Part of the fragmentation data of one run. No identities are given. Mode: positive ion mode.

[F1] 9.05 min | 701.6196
105.068 ; intensité 37
117.068 ; intensité 22
131.084 ; intensité 31
286.220 ; intensité 21
355.298 ; intensité 74
356.310 ; intensité 25
367.301 ; intensité 27
384.328 ; intensité 1000
385.332 ; intensité 297
386.342 ; intensité 37
401.287 ; intensité 21
401.356 ; intensité 540
402.356 ; intensité 128
403.366 ; intensité 32
665.598 ; intensité 334
666.602 ; intensité 165
667.599 ; intensité 30
699.472 ; intensité 175
699.985 ; intensité 147

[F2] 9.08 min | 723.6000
723.599 ; intensité 1000

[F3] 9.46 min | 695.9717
341.193 ; intensité 860
417.247 ; intensité 946
475.286 ; intensité 850
533.329 ; intensité 968
675.948 ; intensité 957
676.444 ; intensité 1000

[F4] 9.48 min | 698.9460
87.044 ; intensité 99
384.330 ; intensité 470
385.334 ; intensité 106
401.355 ; intensité 238
402.367 ; intensité 83
417.247 ; intensité 133
591.367 ; intensité 82
665.599 ; intensité 146
675.460 ; intensité 164
676.453 ; intensité 191
698.951 ; intensité 1000

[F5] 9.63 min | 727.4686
87.042 ; intensité 81
359.197 ; intensité 60
417.257 ; intensité 74
475.284 ; intensité 53
533.328 ; intensité 53
591.375 ; intensité 64
704.472 ; intensité 70
727.472 ; intensité 1000

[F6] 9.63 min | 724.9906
117.089 ; intensité 607
341.192 ; intensité 524
359.210 ; intensité 524
417.244 ; intensité 1000
475.291 ; intensité 482
533.328 ; intensité 964
649.415 ; intensité 542
707.461 ; intensité 560

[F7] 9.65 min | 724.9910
87.041 ; intensité 1000
157.121 ; intensité 601
417.257 ; intensité 500
475.293 ; intensité 476
533.328 ; intensité 518
649.420 ; intensité 554
704.475 ; intensité 762
705.971 ; intensité 548
707.464 ; intensité 488

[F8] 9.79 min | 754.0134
87.042 ; intensité 1000
145.085 ; intensité 309
417.246 ; intensité 508
533.328 ; intensité 553
591.373 ; intensité 524
707.458 ; intensité 333
733.494 ; intensité 492

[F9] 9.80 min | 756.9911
359.201 ; intensité 109
417.250 ; intensité 93
475.291 ; intensité 125
533.330 ; intensité 92
534.336 ; intensité 58
707.445 ; intensité 58
733.994 ; intensité 65
755.453 ; intensité 110
756.993 ; intensité 1000

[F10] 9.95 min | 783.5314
87.042 ; intensité 1000
99.079 ; intensité 407
157.123 ; intensité 552
184.074 ; intensité 319
200.124 ; intensité 507
233.179 ; intensité 370
341.189 ; intensité 289
417.243 ; intensité 448
418.255 ; intensité 281
475.290 ; intensité 526
533.298 ; intensité 344
533.335 ; intensité 370
649.424 ; intensité 319
707.463 ; intensité 355
763.011 ; intensité 289
763.515 ; intensité 285

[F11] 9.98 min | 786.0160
117.089 ; intensité 51
184.070 ; intensité 139
200.121 ; intensité 76
359.206 ; intensité 63
417.251 ; intensité 128
533.330 ; intensité 83
591.381 ; intensité 65
649.416 ; intensité 63
707.463 ; intensité 56
762.519 ; intensité 53
763.019 ; intensité 56
765.502 ; intensité 111
786.013 ; intensité 1000

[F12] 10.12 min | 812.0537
87.041 ; intensité 1000
99.080 ; intensité 373
115.077 ; intensité 553
157.116 ; intensité 516
184.072 ; intensité 664
200.127 ; intensité 571
203.129 ; intensité 456
359.213 ; intensité 530
417.245 ; intensité 622
475.294 ; intensité 687
533.331 ; intensité 585
592.369 ; intensité 484
649.420 ; intensité 465
707.450 ; intensité 392
792.032 ; intensité 456

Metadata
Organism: Leptospira
Acquired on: maXis
Study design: Three Leptospira strains were grown in two media, a minimal medium and a medium with vitamin B12, to compare their metabolite profiles. Blanks and standard mixes were run alongside the cultures.
This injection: method: C18 LC-MS/MS positive mode, maXis; strain: V10; medium: minimal medium
Study: Leptospira-media-test
Keywords: Leptospira media
